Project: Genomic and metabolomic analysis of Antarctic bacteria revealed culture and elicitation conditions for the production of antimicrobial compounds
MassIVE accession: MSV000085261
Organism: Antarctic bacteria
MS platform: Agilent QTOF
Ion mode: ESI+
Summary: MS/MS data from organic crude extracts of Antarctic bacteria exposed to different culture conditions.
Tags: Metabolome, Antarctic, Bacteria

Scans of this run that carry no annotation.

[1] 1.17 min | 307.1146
strong (>30%): 77.030 94.016 106.049
medium (5-30%): 55.925 56.938 56.959 57.024 70.948 80.935 92.038 94.920 95.941 117.048 125.922 130.045 168.043 181.076 195.069
weak (<5%): 55.938

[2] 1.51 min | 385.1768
strong (>30%): 55.011 59.044 73.021 85.073 91.041 93.045 98.084 115.041 132.029 156.074 168.063
medium (5-30%): 58.957 60.045 148.023 177.045 179.066 181.063 234.059 259.057 269.081

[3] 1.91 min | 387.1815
strong (>30%): 77.029 79.045 105.058
medium (5-30%): 51.017 91.044 103.042 106.061
weak (<5%): 78.032 92.048 115.042 119.036

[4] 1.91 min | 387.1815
strong (>30%): 77.030 79.045 105.058
medium (5-30%): 91.043 103.042 106.060
weak (<5%): 80.050 104.047

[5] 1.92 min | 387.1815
strong (>30%): 77.030 79.045 105.058
medium (5-30%): 91.045 103.042 106.060

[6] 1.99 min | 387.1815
strong (>30%): 77.030 79.046 105.059
medium (5-30%): 91.044 103.042 106.060
weak (<5%): 51.017 69.025 78.032

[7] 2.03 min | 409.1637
strong (>30%): 165.051 193.067 208.073
medium (5-30%): 77.026 90.039 91.046 104.039 180.057 182.072 207.066 221.082 232.083 250.044 254.064 266.055 269.092 278.066 279.072 282.081 283.084 284.094 285.096 297.071
weak (<5%): 267.077 293.072

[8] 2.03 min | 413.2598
strong (>30%): 119.071 165.051 180.060 193.066 194.069 208.076 267.073 268.078
medium (5-30%): 51.016 77.029 91.043 153.053 166.054 167.054 182.075 189.043 190.044 191.057 192.057 206.061 207.067 209.076 216.058 217.062 254.071 266.062 269.083 278.062 279.071 282.081 283.091 284.098 285.100 294.091 295.089 296.091

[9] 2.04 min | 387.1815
strong (>30%): 77.030 79.046 105.058
medium (5-30%): 80.050 91.043 103.042 104.049 106.062
weak (<5%): 51.017 65.031 73.021

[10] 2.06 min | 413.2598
strong (>30%): 91.043 165.052 193.067 208.074 295.090
medium (5-30%): 77.029 93.045 104.037 115.043 119.073 166.053 167.053 180.060 181.069 182.076 183.069 190.040 191.047 192.058 194.068 205.063 207.067 235.056 239.060 241.071 266.066 267.072 268.081 269.088 270.095 278.057 279.069 280.077 283.088 284.099 285.103

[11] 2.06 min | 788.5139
strong (>30%): 285.107 328.121 329.128
medium (5-30%): 286.108 313.098 314.100 330.128
weak (<5%): 182.073 193.066 207.066 312.110

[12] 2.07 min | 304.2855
strong (>30%): 55.048 56.043 57.061 88.065
medium (5-30%): 74.050 77.027 115.040 163.807 194.066 277.765
weak (<5%): 119.081

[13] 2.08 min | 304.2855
strong (>30%): 56.043 58.058 63.017 88.066
medium (5-30%): 54.025 55.048 57.065 74.054 91.049 151.035 246.085

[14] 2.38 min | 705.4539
strong (>30%): 62.982 205.083
medium (5-30%): 104.992 206.085
weak (<5%): 88.074 174.127

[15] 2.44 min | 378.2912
strong (>30%): 55.054 93.057 167.073 168.079 184.099
medium (5-30%): 65.038 80.049 107.059 108.066 119.059 169.085 183.092 185.104 195.090 210.102
weak (<5%): 66.045 77.038 92.048 117.043 120.064 130.063 141.069 144.077 157.087 158.093 166.067 184.066

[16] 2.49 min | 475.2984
strong (>30%): 57.079 77.051
medium (5-30%): 55.063 91.069 95.065 117.088 153.095 175.045 215.060 251.085
weak (<5%): 78.055 92.071 105.085 147.141 152.083 208.129

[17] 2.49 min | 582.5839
strong (>30%): 57.079 70.078 71.098 88.090
medium (5-30%): 55.063 58.084 67.066 69.079 81.083 85.115 102.108
weak (<5%): 73.040 83.100 95.102 106.103 164.115 311.340 340.380

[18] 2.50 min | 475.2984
strong (>30%): 57.080 77.051
medium (5-30%): 78.055 91.069 95.065 104.077 105.087 147.140 153.094 169.091 175.043 251.083
weak (<5%): 55.063 58.082 65.046 79.068 117.086 154.096 155.101 233.077

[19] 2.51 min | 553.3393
strong (>30%): 57.079 70.076 85.042
medium (5-30%): 55.065 57.042 69.079 71.060 71.077 71.096 72.091 97.116 109.113 175.107
weak (<5%): 105.091

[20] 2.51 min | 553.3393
strong (>30%): 57.047 71.019 84.993
medium (5-30%): 55.032 70.981 72.058 85.992 88.037 95.043 121.050 153.931 180.003
weak (<5%): 58.051

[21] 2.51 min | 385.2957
strong (>30%): 55.031 67.026 69.041 81.037 95.047
medium (5-30%): 53.015 57.011 57.046 58.051 65.011 68.029 71.019 73.035 77.006 79.023 83.050 87.044 91.015 93.031
weak (<5%): 54.994 56.035 85.029 95.007 105.028 109.022 109.054 119.037 197.005 355.060

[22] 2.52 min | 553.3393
strong (>30%): 57.010 57.046 71.019 84.993 88.039
medium (5-30%): 70.983 71.055 72.020 85.067 95.043 113.992 126.985 247.026 283.140 285.013
weak (<5%): 59.023 129.003

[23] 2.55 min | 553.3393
strong (>30%): 57.046 84.995 106.044
medium (5-30%): 55.032 57.009 58.047 70.036 72.999 88.037 109.053 283.153 311.154 312.171 368.080

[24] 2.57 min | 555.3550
strong (>30%): 57.047 71.019 84.994 88.040
medium (5-30%): 55.034 57.010 59.025 61.003 70.036 71.056 72.025 72.995 83.049 186.977 295.003 469.069
weak (<5%): 83.014

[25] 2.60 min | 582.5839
strong (>30%): 57.047 70.037 88.040
medium (5-30%): 55.031 71.056 85.065 95.046 102.049 311.165
weak (<5%): 81.035 83.051 106.043 341.940

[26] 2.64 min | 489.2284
strong (>30%): 105.059
medium (5-30%): 77.030 79.046 91.044 103.043 106.062 119.038
weak (<5%): 93.061

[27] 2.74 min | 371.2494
strong (>30%): 339.186 340.188
medium (5-30%): 157.088 158.095 182.096 184.111 325.171
weak (<5%): 156.080 168.080 185.120 326.169 341.193

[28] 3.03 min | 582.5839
strong (>30%): 57.081 70.078 88.092
medium (5-30%): 55.065 69.082 71.098 81.084 95.101 97.121 102.110 106.105
weak (<5%): 57.046 58.083 59.079 71.082 85.117 87.062 89.093 270.325 311.348

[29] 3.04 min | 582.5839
strong (>30%): 57.080 70.077 88.091
medium (5-30%): 55.064 58.081 67.065 71.098 73.041 81.084 85.116 102.109 106.106
weak (<5%): 56.058 107.108 109.118 221.940 311.349 423.078
